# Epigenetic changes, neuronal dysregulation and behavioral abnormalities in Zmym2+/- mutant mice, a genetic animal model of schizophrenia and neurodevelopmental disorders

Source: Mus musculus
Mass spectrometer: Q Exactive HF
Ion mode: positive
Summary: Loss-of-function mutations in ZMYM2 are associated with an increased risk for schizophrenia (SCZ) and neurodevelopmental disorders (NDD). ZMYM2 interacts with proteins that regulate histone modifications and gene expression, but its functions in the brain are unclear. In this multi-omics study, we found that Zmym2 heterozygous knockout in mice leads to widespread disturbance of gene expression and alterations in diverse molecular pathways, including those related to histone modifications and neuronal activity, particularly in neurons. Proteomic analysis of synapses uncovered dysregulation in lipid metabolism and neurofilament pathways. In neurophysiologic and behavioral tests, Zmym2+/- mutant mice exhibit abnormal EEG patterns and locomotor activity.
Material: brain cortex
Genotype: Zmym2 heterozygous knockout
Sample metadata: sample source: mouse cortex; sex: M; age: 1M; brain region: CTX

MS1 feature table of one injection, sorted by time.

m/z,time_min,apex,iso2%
167.013,12.01,6.7e5,-
104.071,12.01,2.4e5,-
141.001,12.01,2.3e5,-
132.102,12.02,2.4e5,-
141.001,12.03,2.4e5,-
216.086,12.03,5.0e5,-
74.097,12.04,1.0e6,-
118.087,12.04,1.0e6,-
114.067,12.04,5.1e5,-
129.139,12.04,4.8e5,-
132.077,12.06,4.4e5,-
158.027,12.08,5.2e5,-
129.139,12.08,4.6e5,-
124.087,12.10,6.8e5,-
84.044,12.10,2.7e5,-
104.071,12.10,2.6e5,-
100.076,12.12,2.0e6,-
132.077,12.12,6.2e5,-
206.056,12.12,5.3e5,-
118.065,12.12,2.7e5,-
185.077,12.13,1.1e6,-
74.097,12.13,9.9e5,-
141.001,12.14,2.3e5,-
129.139,12.15,4.4e5,-
206.055,12.16,6.3e5,-
182.986,12.16,2.3e5,-
104.071,12.16,2.5e5,-
100.076,12.17,2.1e6,-
185.077,12.17,1.6e6,-
132.077,12.17,6.6e5,-
118.065,12.17,2.5e5,-
147.169,12.17,7.7e5,-
124.087,12.17,6.7e5,-
114.067,12.17,4.5e5,-
206.055,12.19,8.0e5,-
167.013,12.19,6.6e5,-
129.139,12.19,4.8e5,-
125.987,12.19,1.1e6,-
132.077,12.19,7.0e5,-
158.027,12.19,5.1e5,-
74.097,12.20,1.0e6,-
182.986,12.20,2.5e5,-
206.055,12.20,8.2e5,-
129.139,12.20,4.6e5,-
198.185,12.21,1.6e6,-
114.067,12.21,4.0e5,-
100.076,12.21,2.1e6,-
74.097,12.21,1.0e6,-
100.076,12.23,2.0e6,-
206.055,12.23,8.7e5,-
124.087,12.23,6.7e5,-
141.001,12.24,2.6e5,-
367.139,12.24,1.6e6,-
132.077,12.24,7.1e5,-
222.029,12.24,2.7e5,-
389.121,12.24,2.4e5,-
100.076,12.25,2.1e6,-
185.077,12.25,1.9e6,-
118.087,12.25,9.5e5,-
125.987,12.25,1.1e6,-
196.170,12.25,9.7e5,-
158.027,12.25,5.3e5,-
74.097,12.26,1.0e6,-
118.065,12.26,2.6e5,-
118.087,12.26,9.4e5,-
74.097,12.27,9.9e5,-
167.013,12.27,6.2e5,-
185.077,12.27,1.8e6,-
74.097,12.27,1.0e6,-
158.027,12.27,5.4e5,-
141.001,12.28,2.7e5,-
100.076,12.28,2.0e6,-
100.076,12.29,1.9e6,-
158.027,12.29,4.8e5,-
118.087,12.30,9.4e5,-
100.076,12.31,2.1e6,-
104.071,12.31,2.6e5,-
114.066,12.31,4.1e5,-
141.001,12.31,2.5e5,-
125.987,12.32,1.1e6,-
124.087,12.32,6.4e5,-
182.986,12.32,2.8e5,-
199.189,12.32,2.3e5,-
74.097,12.34,1.1e6,-
182.986,12.34,2.8e5,-
222.029,12.34,2.3e5,-
185.077,12.34,1.5e6,-
118.087,12.34,9.7e5,-
124.087,12.34,6.2e5,-
84.960,12.34,3.1e5,-
167.013,12.35,6.4e5,-
114.067,12.35,4.2e5,-
129.139,12.35,4.2e5,-
100.076,12.36,2.1e6,-
118.065,12.36,2.7e5,-
216.086,12.37,5.6e5,-
247.167,12.37,9.5e5,-
196.170,12.37,9.1e5,-
74.097,12.38,1.1e6,-
132.077,12.38,6.2e5,-
124.087,12.39,6.4e5,-
118.065,12.39,3.0e5,-
129.139,12.40,3.9e5,-
158.027,12.41,5.7e5,-
74.097,12.43,1.1e6,-
104.071,12.43,2.6e5,-
185.077,12.44,1.2e6,-
125.987,12.44,1.1e6,-
118.087,12.44,9.9e5,-
129.139,12.44,4.0e5,-
100.076,12.45,2.0e6,-
100.076,12.45,2.1e6,-
124.087,12.45,5.8e5,-
141.001,12.45,2.5e5,-
132.077,12.46,5.1e5,-
158.027,12.47,4.7e5,-
206.055,12.48,5.0e5,-
118.065,12.48,2.5e5,-
185.077,12.48,9.4e5,-
141.001,12.48,2.5e5,-
74.097,12.48,1.0e6,-
185.077,12.49,9.5e5,-
118.087,12.51,9.8e5,-
125.987,12.51,1.1e6,-
206.055,12.51,4.3e5,-
100.076,12.52,2.1e6,-
129.139,12.52,3.7e5,-
118.065,12.52,2.5e5,-
125.987,12.53,1.1e6,-
196.170,12.53,9.3e5,-
185.077,12.53,8.7e5,-
114.067,12.53,4.6e5,-
206.055,12.53,4.1e5,-
118.087,12.53,9.9e5,-
247.167,12.53,8.4e5,-
141.001,12.54,2.6e5,-
198.185,12.55,1.7e6,-
132.077,12.55,4.5e5,-
118.065,12.55,2.5e5,-
100.076,12.55,2.1e6,-
216.086,12.55,5.2e5,-
74.097,12.57,1.1e6,-
158.027,12.57,5.7e5,-
84.960,12.57,3.1e5,-
141.001,12.57,2.6e5,-
118.065,12.59,2.6e5,-
118.065,12.60,2.5e5,-
100.076,12.60,2.0e6,-
114.067,12.60,3.6e5,-
125.987,12.61,1.1e6,-
100.076,12.62,2.0e6,-
74.097,12.62,1.0e6,-
167.013,12.62,6.5e5,-
118.087,12.64,9.7e5,-
216.086,12.64,5.2e5,-
114.067,12.64,4.4e5,-
100.076,12.66,1.9e6,-
74.097,12.67,1.0e6,-
167.013,12.68,6.3e5,-
124.087,12.68,6.0e5,-
118.087,12.68,1.0e6,-
74.097,12.69,1.1e6,-
100.076,12.69,2.0e6,-
182.985,12.70,3.6e5,-
118.065,12.70,2.4e5,-
100.076,12.71,2.0e6,-
74.097,12.71,1.0e6,-
132.077,12.71,3.2e5,-
125.987,12.72,1.1e6,-
100.076,12.72,2.1e6,-
74.097,12.72,1.1e6,-
141.001,12.73,2.8e5,-
118.065,12.73,2.6e5,-
216.085,12.73,5.6e5,-
124.087,12.73,5.9e5,-
114.067,12.73,3.9e5,-
118.087,12.74,9.7e5,-
118.065,12.74,2.8e5,-
158.027,12.74,5.7e5,-
141.001,12.74,2.7e5,-
125.987,12.75,1.1e6,-
198.185,12.75,1.6e6,-
247.167,12.75,8.0e5,-
182.985,12.75,3.7e5,-
114.067,12.76,4.2e5,-
185.077,12.76,3.7e5,-
100.076,12.76,2.0e6,-
129.139,12.76,3.4e5,-
132.102,12.77,2.3e5,-
118.065,12.77,2.7e5,-
141.959,12.78,3.4e5,-
129.139,12.78,2.8e5,-
74.097,12.79,1.1e6,-
74.097,12.80,9.9e5,-
141.959,12.81,3.2e5,-
100.076,12.81,2.1e6,-
125.987,12.81,1.1e6,-
182.985,12.81,3.8e5,-
141.001,12.81,2.7e5,-
118.065,12.81,2.5e5,-
182.985,12.83,3.9e5,-
118.087,12.84,9.8e5,-
129.139,12.84,3.2e5,-
74.097,12.85,1.1e6,-
118.065,12.85,2.6e5,-
198.186,12.87,1.6e6,-
118.087,12.87,9.7e5,-
196.170,12.87,9.2e5,-
124.087,12.87,5.7e5,-
74.097,12.87,1.1e6,-
216.086,12.87,5.5e5,-
84.960,12.88,3.2e5,-
216.086,12.89,5.4e5,-
100.076,12.90,2.0e6,-
74.097,12.91,1.1e6,-
167.013,12.91,5.8e5,-
118.065,12.91,2.6e5,-
141.959,12.92,3.7e5,-
125.987,12.93,1.1e6,-
247.167,12.93,7.4e5,-
100.076,12.93,2.1e6,-
74.097,12.93,1.2e6,-
147.169,12.93,4.8e5,-
182.985,12.93,4.2e5,-
141.001,12.94,2.5e5,-
216.085,12.95,5.5e5,-
125.987,12.95,1.1e6,-
182.985,12.95,4.1e5,-
118.065,12.95,2.8e5,-
74.096,12.97,1.1e6,-
118.087,12.97,9.0e5,-
100.076,12.98,1.9e6,-
182.985,12.98,4.2e5,-
141.959,12.98,3.5e5,-
184.074,13.00,3.4e6,-
216.086,13.00,5.2e5,-
118.065,13.00,2.5e5,-
129.139,13.00,2.5e5,-
118.087,13.01,9.5e5,-
141.001,13.02,2.4e5,-
74.097,13.03,1.1e6,-
216.086,13.03,5.6e5,-
141.959,13.03,4.1e5,-
118.065,13.03,2.6e5,-
100.076,13.03,2.1e6,-
247.167,13.03,7.1e5,-
124.087,13.03,5.7e5,-
182.985,13.03,4.8e5,-
129.139,13.03,2.7e5,-
74.097,13.04,1.1e6,-
167.013,13.05,5.6e5,-
141.001,13.05,2.8e5,-
216.086,13.05,5.3e5,-
118.065,13.05,2.6e5,-
125.987,13.06,1.1e6,-
118.087,13.06,9.2e5,-
141.959,13.06,3.9e5,-
141.001,13.08,2.7e5,-
182.985,13.09,4.6e5,-
125.987,13.10,1.1e6,-
216.086,13.10,5.4e5,-
118.065,13.10,2.6e5,-
141.959,13.10,4.2e5,-
100.076,13.11,2.0e6,-
118.087,13.11,9.2e5,-
247.167,13.11,7.0e5,-
182.985,13.11,4.7e5,-
118.066,13.11,2.6e5,-
74.097,13.12,1.1e6,-
100.076,13.13,2.1e6,-
74.097,13.13,1.2e6,-
124.087,13.13,5.3e5,-
100.076,13.14,2.0e6,-
182.985,13.14,5.0e5,-
141.001,13.14,2.6e5,-
141.001,13.17,2.5e5,-
216.085,13.17,5.5e5,-
100.076,13.17,1.9e6,-
196.170,13.18,9.1e5,-
118.065,13.18,2.6e5,-
124.087,13.19,5.2e5,-
141.959,13.19,4.5e5,-
74.097,13.20,1.0e6,-
118.087,13.20,9.1e5,-
182.985,13.20,5.1e5,-
84.044,13.20,2.3e5,-
114.067,13.21,4.7e5,-
125.987,13.21,1.1e6,-
118.087,13.22,9.2e5,-
118.065,13.22,2.6e5,-
182.985,13.24,5.1e5,-
74.097,13.25,1.2e6,-
182.985,13.27,5.4e5,-
124.087,13.27,5.2e5,-
118.087,13.27,9.1e5,-
141.001,13.28,2.6e5,-
129.139,13.28,2.3e5,-
100.076,13.29,2.0e6,-
74.097,13.29,1.2e6,-
247.167,13.29,6.7e5,-
100.076,13.29,2.1e6,-
74.097,13.29,1.1e6,-
118.065,13.30,2.7e5,-
141.959,13.31,4.6e5,-
125.987,13.32,1.0e6,-
124.087,13.32,5.1e5,-
182.985,13.33,5.2e5,-
118.065,13.33,2.6e5,-
100.076,13.33,2.0e6,-
74.097,13.35,1.1e6,-
167.013,13.35,5.1e5,-
141.959,13.35,4.6e5,-
125.987,13.36,1.0e6,-
184.074,13.36,1.5e6,-
118.087,13.36,9.5e5,-
247.167,13.36,6.5e5,-
182.985,13.36,5.5e5,-
167.013,13.36,5.3e5,-
124.087,13.36,5.0e5,-
100.076,13.38,2.1e6,-
118.065,13.39,2.6e5,-
216.086,13.39,5.6e5,-
84.960,13.39,2.8e5,-
141.959,13.39,4.9e5,-
74.097,13.41,1.1e6,-
100.076,13.41,2.0e6,-
182.985,13.43,5.6e5,-
124.087,13.43,5.1e5,-
141.001,13.43,2.7e5,-
141.959,13.44,4.9e5,-
74.097,13.45,1.2e6,-
118.087,13.45,9.2e5,-
216.085,13.46,5.4e5,-
100.076,13.46,2.0e6,-
141.959,13.46,4.9e5,-
182.985,13.46,5.8e5,-
118.065,13.46,2.7e5,-
125.987,13.47,1.0e6,-
100.076,13.47,2.0e6,-
141.001,13.47,2.7e5,-
141.959,13.48,5.0e5,-
182.985,13.49,5.8e5,-
118.087,13.49,9.0e5,-
100.076,13.50,2.1e6,-
118.065,13.50,2.6e5,-
141.959,13.50,5.1e5,-
125.987,13.50,9.9e5,-
74.097,13.51,1.1e6,-
100.076,13.51,2.1e6,-
125.987,13.52,1.1e6,-
216.085,13.52,5.5e5,-
147.169,13.52,3.0e5,-
74.097,13.52,1.2e6,-
147.169,13.53,2.5e5,-
216.085,13.53,5.6e5,-
114.067,13.53,4.3e5,-
141.959,13.54,5.3e5,-
100.076,13.55,2.0e6,-
74.097,13.55,1.1e6,-
118.087,13.55,8.9e5,-
124.087,13.55,5.0e5,-
141.001,13.55,2.6e5,-
100.076,13.55,2.1e6,-
247.167,13.55,6.3e5,-
114.067,13.55,4.5e5,-
125.987,13.56,9.6e5,-
118.065,13.56,2.5e5,-
141.959,13.57,5.4e5,-
74.097,13.57,1.0e6,-
141.001,13.58,2.6e5,-
118.087,13.59,8.9e5,-
182.985,13.61,6.1e5,-
146.165,13.62,3.4e6,-
118.087,13.62,9.0e5,-
141.001,13.62,2.7e5,-
141.959,13.63,5.9e5,-
124.087,13.63,5.0e5,-
74.097,13.63,1.1e6,-
182.985,13.65,6.5e5,-
146.165,13.66,3.6e6,-
125.987,13.66,9.8e5,-
216.086,13.66,5.3e5,-
100.076,13.67,2.0e6,-
147.169,13.67,2.8e5,-
100.076,13.68,2.1e6,-
167.013,13.68,5.4e5,-
74.097,13.68,1.2e6,-
74.097,13.70,1.0e6,-
182.985,13.70,6.5e5,-
216.085,13.70,5.5e5,-
141.959,13.71,5.7e5,-
146.165,13.72,3.4e6,-
158.027,13.72,5.8e5,-
100.076,13.72,2.0e6,-
118.065,13.72,2.7e5,-
182.985,13.73,6.7e5,-
74.096,13.74,1.1e6,-
118.087,13.74,8.5e5,-
146.165,13.75,3.4e6,-
146.165,13.76,2.8e6,-
